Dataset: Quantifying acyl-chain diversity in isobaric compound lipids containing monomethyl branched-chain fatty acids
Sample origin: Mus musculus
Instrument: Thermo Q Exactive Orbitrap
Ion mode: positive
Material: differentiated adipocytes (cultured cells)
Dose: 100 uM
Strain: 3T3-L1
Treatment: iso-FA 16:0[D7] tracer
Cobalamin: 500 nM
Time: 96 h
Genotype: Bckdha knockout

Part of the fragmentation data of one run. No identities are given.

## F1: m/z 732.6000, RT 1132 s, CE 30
86.0964; 39 / 92.0081; 32 / 92.0126; 12 / 146.9815; 39 / 184.0732; 30 / 252.8655; 11 / 316.1109; 10 / 508.8054; 13 / 549.5335; 100 / 673.5307; 50 / 696.8538; 12 / 698.6885; 13

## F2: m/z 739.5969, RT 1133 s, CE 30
60.0808; 2 / 81.0697; 2 / 86.0961; 8 / 124.9989; 4 / 184.0730; 100 / 313.2711; 4 / 314.2748; 3 / 598.4865; 4

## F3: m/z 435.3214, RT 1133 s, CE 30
92.0078; 100 / 134.0449; 72 / 381.6977; 78 / 387.0934; 83

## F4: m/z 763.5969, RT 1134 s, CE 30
76.9215; 3 / 81.0519; 3 / 86.0961; 8 / 92.0073; 10 / 95.0685; 4 / 109.9402; 3 / 129.0941; 3 / 146.9816; 6 / 174.0855; 3 / 176.0127; 4 / 184.0728; 100 / 716.6270; 4

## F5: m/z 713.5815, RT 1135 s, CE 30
86.0962; 8 / 124.9996; 2 / 184.0730; 100

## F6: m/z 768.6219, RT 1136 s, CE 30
60.8953; 10 / 86.0962; 42 / 92.0073; 11 / 146.9817; 100 / 174.0595; 12 / 180.1817; 12 / 184.0728; 94 / 274.7171; 12 / 277.8528; 11 / 315.2495; 14 / 320.3167; 12 / 585.5505; 35 / 696.8843; 19

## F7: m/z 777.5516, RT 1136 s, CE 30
86.0964; 59 / 92.0053; 39 / 92.0114; 59 / 162.9548; 100 / 184.0729; 79 / 495.4519; 23 / 633.5772; 27

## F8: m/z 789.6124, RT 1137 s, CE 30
86.0961; 9 / 124.9996; 3 / 184.0728; 100 / 760.2192; 2 / 760.6709; 2

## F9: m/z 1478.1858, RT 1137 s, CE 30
124.9998; 6 / 184.0728; 100 / 739.5928; 6

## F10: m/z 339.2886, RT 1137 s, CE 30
50.8995; 12 / 55.0544; 35 / 57.0336; 24 / 57.0700; 43 / 67.0541; 27 / 69.0697; 87 / 71.0851; 26 / 81.0697; 48 / 83.0852; 62 / 92.0105; 14 / 93.0698; 27 / 95.0856; 64 / 97.1010; 42 / 109.1010; 19 / 133.8916; 15 / 135.1160; 19 / 265.1338; 17 / 283.1696; 18 / 339.2864; 100

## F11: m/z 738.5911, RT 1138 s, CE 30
86.0962; 8 / 124.9992; 2 / 184.0730; 100 / 597.4846; 2

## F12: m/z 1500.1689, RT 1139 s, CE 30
138.6105; 7 / 146.9816; 100 / 160.0723; 7 / 164.8987; 8 / 190.1387; 8 / 194.2988; 7 / 235.6920; 7 / 253.8939; 8 / 272.7192; 8 / 556.5298; 41 / 578.5140; 100 / 702.4985; 75 / 761.5771; 79

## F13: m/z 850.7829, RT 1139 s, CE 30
92.0073; 100 / 108.9476; 19 / 117.8666; 21 / 350.9883; 24 / 577.5167; 34 / 651.6373; 23

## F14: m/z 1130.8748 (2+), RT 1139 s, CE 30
355.2324; 9 / 360.5005; 7 / 553.5247; 7 / 556.5266; 31 / 557.5350; 13 / 578.5154; 100 / 579.5157; 46 / 588.7388; 8 / 702.5079; 83 / 703.5174; 23 / 755.3578; 9 / 761.5828; 97 / 762.5815; 43 / 1088.8207; 11 / 1089.0553; 13

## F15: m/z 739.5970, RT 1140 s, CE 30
86.0962; 7 / 124.9991; 2 / 184.0730; 100

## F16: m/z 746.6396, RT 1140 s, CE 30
86.0962; 7 / 124.9992; 3 / 184.0730; 100

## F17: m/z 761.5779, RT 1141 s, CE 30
67.0541; 3 / 69.0699; 3 / 81.0698; 5 / 83.0854; 2 / 86.0961; 31 / 95.0852; 4 / 96.0916; 2 / 97.1010; 3 / 121.1010; 2 / 146.9814; 100 / 237.2213; 3 / 439.2191; 2 / 556.5325; 19 / 578.5124; 39 / 702.4979; 11 / 761.5743; 4

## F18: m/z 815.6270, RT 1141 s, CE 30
86.0962; 8 / 124.9995; 3 / 184.0728; 100 / 257.8216; 2 / 483.4843; 2

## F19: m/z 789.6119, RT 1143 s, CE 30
86.0961; 8 / 124.9995; 3 / 184.0730; 100

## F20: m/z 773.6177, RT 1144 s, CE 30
86.0961; 10 / 91.0539; 3 / 92.0089; 5 / 103.1091; 2 / 119.0855; 3 / 124.9998; 4 / 184.0728; 100 / 215.1128; 2 / 303.6831; 3 / 337.0028; 3 / 444.8809; 3 / 632.5505; 5

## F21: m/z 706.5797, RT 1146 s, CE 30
86.0962; 8 / 124.9996; 3 / 184.0730; 100 / 185.0768; 2 / 186.0775; 2

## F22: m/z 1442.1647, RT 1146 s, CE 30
125.0001; 4 / 184.0725; 100 / 508.8336; 2 / 542.4861; 3 / 556.5715; 2 / 739.5911; 2

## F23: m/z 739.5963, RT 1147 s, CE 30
86.0961; 7 / 124.9995; 3 / 184.0729; 100

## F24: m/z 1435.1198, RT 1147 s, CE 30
104.1066; 2 / 124.9996; 5 / 184.0730; 100 / 732.5447; 2

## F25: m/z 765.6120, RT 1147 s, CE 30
86.0962; 8 / 124.9995; 4 / 184.0730; 100 / 185.0768; 6

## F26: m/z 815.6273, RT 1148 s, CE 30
86.0962; 8 / 92.0120; 4 / 124.9991; 4 / 184.0728; 100

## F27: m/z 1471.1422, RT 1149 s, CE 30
124.9996; 4 / 184.0730; 100 / 732.5439; 3

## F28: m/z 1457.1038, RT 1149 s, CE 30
108.9757; 5 / 146.9818; 41 / 184.0729; 11 / 196.1508; 6 / 209.8106; 5 / 511.1225; 6 / 512.4528; 7 / 542.4873; 90 / 543.4915; 10 / 571.4682; 24 / 587.6848; 6 / 592.0874; 6 / 662.3612; 7 / 666.4818; 100 / 695.4530; 17 / 725.5543; 43 / 754.5295; 29 / 875.1788; 6 / 936.6536; 6

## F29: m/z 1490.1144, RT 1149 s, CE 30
124.9991; 5 / 184.0730; 100 / 732.5470; 3 / 758.5649; 3

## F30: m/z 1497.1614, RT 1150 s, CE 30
104.1066; 2 / 124.9997; 6 / 184.0728; 100 / 732.5458; 2 / 765.5970; 3 / 839.0869; 2

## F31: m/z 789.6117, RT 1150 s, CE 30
86.0961; 7 / 92.0066; 3 / 92.0130; 3 / 125.0002; 2 / 184.0731; 100

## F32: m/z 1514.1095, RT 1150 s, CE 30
124.9994; 6 / 146.9816; 3 / 184.0728; 100 / 782.5586; 3

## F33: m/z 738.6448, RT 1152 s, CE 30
86.0962; 8 / 124.9994; 4 / 184.0730; 100

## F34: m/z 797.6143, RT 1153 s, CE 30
86.0962; 8 / 92.0074; 5 / 92.0128; 3 / 124.9996; 3 / 184.0729; 100 / 290.2580; 2 / 711.0010; 3 / 727.9022; 3

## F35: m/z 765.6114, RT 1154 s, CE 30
86.0962; 8 / 124.9996; 3 / 184.0730; 100 / 624.5060; 4

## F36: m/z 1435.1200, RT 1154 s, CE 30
103.0176; 4 / 104.1070; 3 / 124.9992; 4 / 184.0727; 100 / 229.9653; 3 / 256.2882; 3 / 623.5549; 4 / 889.8228; 4

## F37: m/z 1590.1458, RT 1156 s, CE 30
124.9986; 6 / 143.6591; 2 / 154.2014; 2 / 160.9981; 2 / 178.0760; 2 / 184.0732; 100 / 200.8021; 2 / 205.2073; 2 / 232.0222; 2 / 250.4481; 2 / 256.0818; 2 / 256.6000; 2 / 420.4445; 3 / 531.6310; 3 / 683.1697; 3 / 699.6766; 4 / 782.5756; 4 / 905.7676; 4 / 948.8425; 4

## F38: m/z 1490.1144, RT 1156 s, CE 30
124.9995; 4 / 184.0730; 100 / 732.5427; 2 / 758.5688; 3

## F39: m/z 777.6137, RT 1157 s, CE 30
86.0961; 7 / 125.0002; 4 / 132.9708; 3 / 156.0440; 3 / 184.0729; 100 / 241.8351; 3 / 304.8307; 3 / 627.6420; 3

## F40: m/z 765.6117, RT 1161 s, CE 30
60.0808; 2 / 86.0962; 6 / 92.0103; 2 / 102.1273; 3 / 124.9991; 3 / 184.0730; 100 / 624.5037; 4

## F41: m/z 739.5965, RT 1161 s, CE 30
86.0963; 8 / 124.9991; 3 / 184.0730; 100

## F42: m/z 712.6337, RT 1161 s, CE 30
62.9000; 5 / 92.0102; 6 / 131.9039; 5 / 184.0728; 100 / 189.8381; 5 / 215.0274; 5 / 525.5579; 6 / 551.2974; 7

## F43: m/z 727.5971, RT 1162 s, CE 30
86.0962; 7 / 124.9993; 2 / 184.0730; 100

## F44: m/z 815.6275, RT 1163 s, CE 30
86.0962; 9 / 124.9991; 3 / 184.0728; 100

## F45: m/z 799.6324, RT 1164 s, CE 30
59.0298; 3 / 75.9192; 3 / 84.0228; 2 / 86.0962; 8 / 92.0083; 8 / 103.0370; 3 / 128.1116; 3 / 184.0729; 100 / 336.2235; 3 / 509.1877; 3 / 696.7479; 4

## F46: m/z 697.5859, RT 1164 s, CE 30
86.0964; 10 / 102.9383; 4 / 119.0189; 3 / 124.9997; 5 / 184.0728; 100 / 301.1445; 3 / 314.1548; 3 / 340.3567; 4 / 482.2265; 4 / 556.5344; 14

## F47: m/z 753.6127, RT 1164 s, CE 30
86.0962; 8 / 124.9993; 3 / 184.0730; 100

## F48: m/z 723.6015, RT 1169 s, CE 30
81.0695; 2 / 86.0962; 9 / 124.9992; 3 / 184.0730; 100 / 582.5441; 5

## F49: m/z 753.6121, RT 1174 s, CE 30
86.0962; 7 / 124.9992; 3 / 184.0730; 100

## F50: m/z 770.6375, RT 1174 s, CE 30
67.0541; 3 / 81.0697; 2 / 86.0963; 34 / 90.0007; 3 / 92.0070; 4 / 92.0126; 6 / 95.0856; 5 / 96.0920; 3 / 103.1025; 3 / 146.9811; 100 / 184.0731; 55 / 448.2864; 4 / 547.2303; 3 / 565.5911; 23 / 587.5690; 31 / 633.4839; 3 / 711.5618; 8 / 756.8917; 3

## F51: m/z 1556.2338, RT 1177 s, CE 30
124.9995; 4 / 146.9816; 2 / 184.0732; 100 / 198.0867; 3 / 432.1645; 3 / 485.2250; 3 / 486.1868; 3 / 540.0079; 3 / 540.0911; 3 / 1389.5486; 4
